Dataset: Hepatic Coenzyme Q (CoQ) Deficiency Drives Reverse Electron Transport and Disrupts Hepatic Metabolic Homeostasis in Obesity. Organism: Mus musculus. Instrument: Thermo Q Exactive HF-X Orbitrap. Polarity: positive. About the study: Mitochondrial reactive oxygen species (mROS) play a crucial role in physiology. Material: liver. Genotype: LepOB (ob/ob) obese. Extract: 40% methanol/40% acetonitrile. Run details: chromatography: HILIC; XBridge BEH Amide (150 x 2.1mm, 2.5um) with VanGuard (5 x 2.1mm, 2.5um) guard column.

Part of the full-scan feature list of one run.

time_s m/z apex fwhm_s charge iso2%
353 432.842 7.5e4 7 - -
353 572.887 5.9e4 7 - -
353 456.830 5.5e4 6 - -
353 530.818 5.3e4 6 - -
353 323.135 3.8e4 12 - -
353 418.894 3.8e4 9 - -
353 614.950 3.5e4 6 - -
353 298.922 3.1e4 10 - -
353 732.789 2.3e4 6 - -
353 415.874 2.0e4 5 - -
354 584.815 1.8e5 5 - -
354 650.787 1.7e5 6 - -
354 194.905 1.6e5 5 - -
354 570.782 1.6e5 6 - -
354 434.867 1.4e5 5 - -
354 552.810 1.3e5 6 - -
354 180.872 1.2e5 7 - -
354 686.838 1.1e5 6 - -
354 488.836 1.1e5 5 - -
354 137.936 1.1e5 7 - -
354 274.852 1.0e5 6 - -
354 748.764 8.0e4 5 - -
354 652.785 7.8e4 5 - -
354 358.853 7.0e4 7 - -
354 590.858 6.8e4 5 - -
354 318.879 5.5e4 5 - -
354 472.786 5.1e4 6 - -
354 98.924 4.4e4 8 - -
354 276.851 4.4e4 5 - -
354 374.809 4.4e4 6 - -
354 692.855 4.2e4 5 - -
354 670.863 4.2e4 6 - -
354 333.889 4.1e4 6 - -
354 497.236 3.9e4 10 - -
354 474.803 3.7e4 8 - -
354 278.952 3.6e4 6 - -
354 112.896 3.4e4 8 - -
354 166.951 3.0e4 5 - -
354 122.925 2.1e4 6 - -
354 209.105 2.0e4 12 - -
355 454.833 1.7e5 7 - -
355 330.819 1.2e5 6 - -
355 594.877 9.6e4 6 - -
355 453.210 8.9e4 13 1 -
355 554.808 5.8e4 6 - -
355 280.865 5.7e4 5 - -
355 516.871 5.3e4 5 - -
355 688.836 5.0e4 5 - -
355 428.796 4.1e4 6 - -
355 138.920 3.9e4 7 - -
355 79.990 3.4e4 7 - -
355 574.885 1.7e4 6 - -
356 182.888 1.1e5 6 - -
356 367.156 7.1e4 14 - -
356 498.898 4.2e4 6 - -
356 634.813 3.0e4 6 - -
356 399.927 3.0e4 6 - -
356 448.873 2.9e4 6 - -
356 275.913 2.7e4 6 - -
356 411.877 2.7e4 6 - -
358 258.936 1.1e5 8 - -
358 214.963 9.9e4 13 - -
358 351.099 9.8e4 13 - -
358 340.882 9.5e4 11 - -
358 429.240 7.2e4 10 - -
358 375.099 6.8e4 9 - -
358 281.090 6.8e4 10 - -
358 334.864 6.7e4 12 - -
358 156.042 6.4e4 6 - -
358 416.868 5.9e4 10 - -
358 442.962 5.5e4 18 - -
358 122.965 5.3e4 12 - -
358 382.950 5.3e4 4 - -
358 237.979 5.0e4 12 - -
358 313.900 3.7e4 12 - -
358 316.843 3.2e4 7 - -
358 276.832 2.7e4 7 - -
358 254.917 2.4e4 10 - -
358 441.262 2.2e4 9 - -
359 114.032 1.8e5 5 - -
359 252.919 1.3e5 12 - -
359 334.922 1.3e5 10 - -
359 298.814 8.7e4 9 - -
359 282.840 8.3e4 7 - -
359 138.993 7.7e4 5 - -
359 318.891 5.6e4 5 - -
359 236.888 5.2e4 8 - -
359 458.936 4.7e4 5 - -
359 452.919 3.9e4 13 - -
359 298.871 3.8e4 5 - -
359 292.854 3.3e4 10 - -
359 201.933 3.3e4 7 - -
359 400.894 3.3e4 7 - -
359 312.931 2.7e4 11 - -
359 80.952 2.4e4 5 - -
359 204.968 2.1e4 8 - -
359 116.071 2.0e4 20 - -
360 269.966 1.8e5 4 - -
360 284.972 1.6e5 8 - -
360 360.959 1.5e5 12 1 9
360 236.945 8.4e4 12 - -
360 203.035 7.9e4 4 - -
360 354.942 7.4e4 11 - -
360 276.880 5.5e4 8 - -
360 200.894 5.0e4 8 - -
360 307.028 4.8e4 8 - -
360 242.962 4.6e4 11 - -
360 104.071 4.2e4 9 - -
360 154.942 4.2e4 18 - -
360 309.027 2.4e4 5 - -
360 322.832 2.3e4 7 - -
360 320.944 2.3e4 5 - -
360 358.883 2.1e4 5 - -
360 284.838 2.0e4 5 - -
360 194.877 2.0e4 7 - -
360 222.055 1.8e4 17 - -
362 98.058 9.1e4 5 - -
362 318.948 8.2e4 13 - -
362 266.866 7.3e4 9 - -
362 220.914 5.9e4 15 - -
362 146.926 4.5e4 20 - -
362 234.870 4.4e4 8 - -
362 342.852 2.8e4 8 - -
362 300.841 2.8e4 11 - -
362 394.934 2.3e4 12 - -
363 176.023 5.7e4 22 - -
363 302.917 5.6e4 12 - -
363 140.999 2.6e4 17 - -
363 123.092 1.8e4 17 - -
363 205.170 1.7e4 17 - -
363 118.123 1.6e4 17 - -
363 160.009 1.6e4 12 - -
364 146.081 1.0e5 6 - -
364 260.906 7.1e4 15 - -
364 250.892 6.3e4 16 - -
364 218.896 5.8e4 15 - -
364 142.035 4.9e4 52 - -
364 274.975 4.8e4 17 - -
364 436.945 4.1e4 11 - -
364 384.920 2.7e4 12 - -
364 178.903 2.7e4 13 - -
364 342.909 2.5e4 15 - -
364 195.018 2.5e4 17 - -
364 306.858 2.4e4 8 - -
364 378.903 1.9e4 11 - -
364 219.018 1.8e4 15 - -
364 100.076 1.6e4 13 - -
364 366.813 1.5e4 5 - -
366 177.007 1.7e5 21 - -
366 184.920 4.8e4 17 - -
366 326.878 3.4e4 15 - -
366 284.867 3.4e4 15 - -
366 177.981 3.2e4 16 - -
366 154.134 2.5e4 17 - -
366 316.002 2.1e4 16 - -
366 168.150 2.1e4 55 - -
366 366.871 1.8e4 12 - -
366 402.921 1.7e4 13 - -
366 255.075 1.7e4 12 - -
366 239.978 1.7e4 9 - -
366 278.908 1.7e4 10 - -
366 164.991 1.6e4 12 - -
366 350.839 1.5e4 12 - -
367 175.985 5.8e4 20 - -
367 162.993 3.1e4 15 - -
367 139.123 2.9e4 18 - -
367 170.129 2.9e4 31 - -
367 165.139 2.5e4 16 - -
367 280.926 2.0e4 12 - -
367 166.052 2.0e4 18 - -
367 89.072 1.9e4 17 - -
367 234.197 1.9e4 17 - -
367 130.933 1.7e4 12 - -
367 102.078 1.5e4 10 - -
368 338.968 1.6e5 19 - -
368 200.997 1.5e5 21 - -
368 256.965 1.0e5 18 - -
368 160.097 9.4e4 17 - -
368 116.986 7.5e4 21 - -
368 256.070 4.7e4 16 - -
368 240.056 4.1e4 16 - -
368 176.983 3.6e4 39 - -
368 162.006 3.3e4 26 - -
368 146.165 3.0e4 26 - -
368 91.055 2.4e4 16 - -
368 156.979 2.2e4 16 - -
370 237.911 1.2e5 14 1 -
370 131.082 1.1e5 7 - -
370 212.150 6.9e4 16 - -
370 153.991 6.4e4 5 - -
370 210.899 6.3e4 14 - -
370 92.017 6.1e4 7 - -
370 255.981 5.9e4 17 - -
370 229.977 4.5e4 7 - -
370 96.958 4.2e4 14 - -
370 324.846 3.8e4 13 - -
370 181.974 3.8e4 16 - -
370 320.918 3.3e4 12 - -
370 112.023 2.5e4 5 - -
370 152.071 2.5e4 15 - -
